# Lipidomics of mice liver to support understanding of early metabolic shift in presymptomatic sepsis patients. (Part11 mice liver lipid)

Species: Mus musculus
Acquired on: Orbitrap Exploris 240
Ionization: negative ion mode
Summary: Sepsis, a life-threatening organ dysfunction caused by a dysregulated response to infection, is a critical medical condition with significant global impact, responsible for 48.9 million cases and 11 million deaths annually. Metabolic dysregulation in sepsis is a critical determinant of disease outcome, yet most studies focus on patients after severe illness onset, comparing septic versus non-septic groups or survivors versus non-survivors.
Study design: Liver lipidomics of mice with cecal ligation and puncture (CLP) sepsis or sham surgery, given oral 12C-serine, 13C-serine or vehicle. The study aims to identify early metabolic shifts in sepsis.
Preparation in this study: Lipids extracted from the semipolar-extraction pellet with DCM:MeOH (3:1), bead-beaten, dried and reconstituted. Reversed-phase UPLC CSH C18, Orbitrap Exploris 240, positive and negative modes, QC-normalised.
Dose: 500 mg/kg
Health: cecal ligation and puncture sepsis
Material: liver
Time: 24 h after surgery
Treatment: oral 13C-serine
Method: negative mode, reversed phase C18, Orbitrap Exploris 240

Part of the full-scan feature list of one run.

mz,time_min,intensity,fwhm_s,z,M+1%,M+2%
229.921,10.02,2.3e5,10,-,-,-
217.866,10.02,2.3e5,12,-,-,-
231.917,10.02,1.1e5,16,-,-,-
241.946,10.02,9.7e4,4,-,-,-
227.894,10.02,9.1e4,5,-,-,-
313.968,10.02,7.9e4,11,-,-,-
209.834,10.02,7.8e4,12,-,-,-
1226.481,10.03,1.1e5,19,1,62,-
748.528,10.03,9.0e4,10,-,-,-
222.028,10.04,9.8e4,22,-,-,-
1113.506,10.04,8.8e4,18,-,-,-
467.189,10.04,7.3e4,21,-,-,-
956.536,10.05,1.6e5,18,-,-,-
1086.497,10.05,1.1e5,19,1,64,51
1074.528,10.05,8.5e4,18,-,-,-
203.978,10.05,7.9e4,34,-,-,-
834.526,10.05,7.0e4,9,-,-,-
1174.466,10.05,6.1e4,4,-,-,-
1288.451,10.05,6.0e4,7,-,-,-
980.520,10.06,8.8e4,13,-,-,-
1035.494,10.06,7.3e4,18,-,-,-
1220.464,10.06,6.1e4,7,-,-,-
1097.529,10.08,2.0e5,18,-,-,-
1036.568,10.08,1.3e5,14,-,-,-
1089.505,10.08,1.1e5,17,-,-,-
1014.560,10.08,7.0e4,13,-,-,-
950.525,10.09,2.9e5,17,-,-,-
901.587,10.09,2.3e5,13,-,-,-
203.087,10.09,2.2e5,15,-,-,-
1018.512,10.09,2.0e5,18,-,-,-
992.566,10.09,2.0e5,15,-,-,-
555.384,10.09,2.0e5,9,1,42,-
891.551,10.09,1.1e5,14,1,36,-
965.572,10.09,1.1e5,14,-,-,-
201.071,10.09,1.1e5,16,-,-,-
1050.525,10.09,9.3e4,18,-,-,-
535.288,10.09,7.6e4,38,-,-,-
1034.554,10.10,2.3e5,18,-,-,-
831.698,10.10,1.8e5,12,-,-,-
952.520,10.10,1.4e5,15,1,45,-
849.588,10.10,9.7e4,12,-,-,-
843.567,10.10,7.4e4,11,-,-,-
940.511,10.10,6.7e4,15,-,-,-
985.516,10.10,6.3e4,5,-,-,-
1142.516,10.10,6.3e4,17,1,88,-
983.547,10.11,1.7e5,16,-,-,-
1045.517,10.11,1.4e5,17,-,-,-
976.523,10.11,1.3e5,14,-,-,-
608.526,10.11,1.1e5,8,-,-,-
203.074,10.11,9.6e4,16,-,-,-
1024.525,10.11,7.0e4,16,1,72,-
893.155,10.12,3.2e5,10,-,-,-
1090.507,10.12,3.2e5,16,1,55,25
951.529,10.12,1.8e5,16,-,-,-
1013.561,10.12,1.2e5,14,-,-,-
1020.510,10.12,9.9e4,18,-,-,-
1075.531,10.12,7.7e4,14,1,82,-
417.207,10.12,6.5e4,14,-,-,-
964.571,10.13,2.1e5,11,-,-,-
1021.516,10.13,1.6e5,16,1,67,-
1017.523,10.13,1.4e5,10,-,-,-
522.194,10.13,8.4e4,13,-,-,-
897.152,10.13,7.0e4,9,-,-,-
862.595,10.13,6.4e4,12,-,-,-
981.521,10.13,6.2e4,14,-,-,-
875.145,10.14,2.6e5,9,1,77,75
890.551,10.14,2.2e5,15,-,-,-
770.570,10.14,1.5e5,5,1,78,-
966.505,10.14,1.5e5,16,-,-,-
1046.516,10.14,1.1e5,17,-,-,-
957.541,10.14,9.6e4,18,-,-,-
608.331,10.14,9.0e4,32,-,-,-
207.651,10.14,8.4e4,11,-,-,-
445.238,10.14,8.1e4,10,-,-,-
1051.534,10.14,6.1e4,16,-,-,-
281.950,10.14,5.8e4,12,-,-,-
894.155,10.15,3.0e5,10,1,86,40
1044.509,10.15,1.5e5,16,-,-,-
803.105,10.15,1.3e5,9,1,67,71
203.082,10.15,1.1e5,16,-,-,-
878.145,10.15,1.1e5,10,1,50,-
973.522,10.15,8.1e4,20,1,74,103
1128.540,10.15,7.1e4,15,-,-,-
1094.523,10.15,5.8e4,16,-,-,-
982.539,10.16,2.1e5,17,-,-,-
978.525,10.16,1.5e5,14,1,69,-
993.571,10.16,1.4e5,13,1,34,-
830.724,10.16,1.2e5,12,-,-,-
1159.499,10.16,1.1e5,18,-,-,-
1122.526,10.16,9.5e4,15,1,59,-
1032.553,10.16,8.4e4,12,-,-,-
1151.478,10.16,6.2e4,12,-,-,-
960.613,10.16,5.7e4,12,-,-,-
977.534,10.17,1.0e5,16,-,-,-
967.511,10.17,8.5e4,16,-,-,-
318.023,10.17,6.8e4,36,-,-,-
1035.563,10.18,2.2e5,16,-,-,-
1019.512,10.18,1.3e5,16,-,-,-
1060.555,10.18,1.2e5,16,1,56,-
1080.478,10.18,5.8e4,18,-,-,-
1080.545,10.20,6.8e4,17,1,68,-
1180.485,10.20,5.9e4,7,1,78,-
1096.524,10.21,3.4e5,18,-,-,-
889.552,10.21,2.6e5,16,-,-,-
1158.495,10.21,2.4e5,18,-,-,-
1012.558,10.21,1.6e5,16,-,-,-
958.538,10.21,8.8e4,18,-,-,-
211.949,10.21,8.1e4,30,-,-,-
1165.516,10.21,7.8e4,18,-,-,-
1102.476,10.21,7.4e4,18,1,71,-
1148.465,10.21,7.0e4,18,-,-,-
984.549,10.21,6.3e4,13,-,-,-
1160.501,10.21,5.8e4,18,-,-,-
924.594,10.22,1.4e5,12,-,-,-
1112.497,10.22,1.1e5,19,-,-,-
1098.531,10.22,8.8e4,17,-,-,-
1294.468,10.22,7.2e4,8,-,-,-
507.294,10.22,6.6e4,28,-,-,-
1048.512,10.22,6.4e4,7,-,-,-
1221.471,10.22,6.4e4,4,1,61,-
1150.468,10.22,5.7e4,8,-,-,-
1025.160,10.23,2.8e5,11,1,95,106
972.520,10.23,1.1e5,20,-,-,-
846.480,10.23,7.9e4,10,1,54,-
1108.488,10.23,5.9e4,18,1,89,-
1164.513,10.25,1.4e5,20,-,-,-
986.565,10.25,8.3e4,11,1,51,-
1087.499,10.25,6.3e4,11,-,-,-
254.956,10.26,1.8e5,13,-,-,-
784.511,10.26,1.2e5,13,1,58,-
271.921,10.26,1.1e5,13,-,-,-
1029.157,10.26,1.0e5,11,1,43,-
252.996,10.27,3.0e5,37,-,-,-
204.974,10.27,2.5e5,36,-,-,-
925.599,10.27,6.7e4,14,-,-,-
543.224,10.27,6.6e4,15,-,-,-
460.104,10.27,5.8e4,33,-,-,-
859.615,10.28,6.2e4,15,-,-,-
300.003,10.28,6.1e4,36,-,-,-
205.840,10.31,2.5e5,9,-,-,-
207.837,10.31,2.1e5,10,-,-,-
217.865,10.31,1.7e5,11,-,-,-
261.892,10.31,1.7e5,12,-,-,-
229.920,10.31,1.5e5,14,-,-,-
263.889,10.31,1.1e5,11,-,-,-
209.834,10.31,9.3e4,7,-,-,-
434.872,10.31,9.2e4,13,-,-,-
274.960,10.31,9.0e4,9,-,-,-
303.939,10.31,8.4e4,9,-,-,-
221.889,10.31,7.6e4,7,-,-,-
223.840,10.31,6.9e4,10,-,-,-
310.931,10.32,1.5e5,11,-,-,-
294.885,10.32,8.7e4,13,-,-,-
246.965,10.32,5.8e4,9,-,-,-
440.888,10.33,1.8e5,11,-,-,-
570.846,10.33,9.2e4,11,-,-,-
242.943,10.34,3.4e5,12,-,-,-
372.901,10.34,1.5e5,12,-,-,-
378.918,10.34,1.1e5,9,-,-,-
508.876,10.34,1.0e5,10,-,-,-
502.859,10.34,1.0e5,11,-,-,-
248.960,10.34,9.8e4,16,-,-,-
226.966,10.34,6.4e4,11,-,-,-
215.868,10.35,2.6e5,9,-,-,-
257.819,10.35,1.3e5,8,-,-,-
255.822,10.35,1.3e5,9,-,-,-
231.917,10.35,1.0e5,12,-,-,-
736.528,10.35,7.6e4,11,1,43,-
494.106,10.36,1.4e5,9,-,-,-
917.185,10.36,8.3e4,5,1,75,60
321.904,10.36,6.3e4,13,-,-,-
220.814,10.37,5.8e4,7,-,-,-
306.937,10.38,1.6e5,18,-,-,-
502.137,10.39,3.0e5,8,1,19,48
239.949,10.39,2.2e5,13,-,-,-
229.874,10.39,1.7e5,14,-,-,-
512.166,10.39,1.6e5,7,1,36,-
492.109,10.39,1.5e5,9,-,-,-
352.853,10.39,1.1e5,4,-,-,-
308.908,10.39,9.1e4,14,-,-,-
522.195,10.39,9.1e4,3,-,-,-
313.968,10.39,7.4e4,16,-,-,-
1163.434,10.39,7.3e4,8,-,-,-
971.442,10.39,7.2e4,6,-,-,-
231.871,10.39,7.1e4,18,-,-,-
626.253,10.39,6.5e4,3,-,-,-
1117.139,10.40,3.3e5,7,-,-,-
954.460,10.40,1.9e5,18,1,70,-
1025.450,10.40,1.8e5,15,-,-,-
957.464,10.40,1.5e5,16,-,-,-
1119.138,10.40,1.4e5,3,-,-,-
893.610,10.40,1.3e5,8,1,35,-
1085.128,10.40,9.3e4,9,1,96,69
1021.458,10.40,8.7e4,10,-,-,-
318.937,10.40,8.4e4,16,-,-,-
966.196,10.40,6.6e4,6,-,-,-
971.508,10.42,2.2e5,16,-,-,-
1156.413,10.42,9.5e4,6,1,44,-
1110.416,10.42,8.3e4,3,1,58,-
909.471,10.42,8.1e4,6,-,-,-
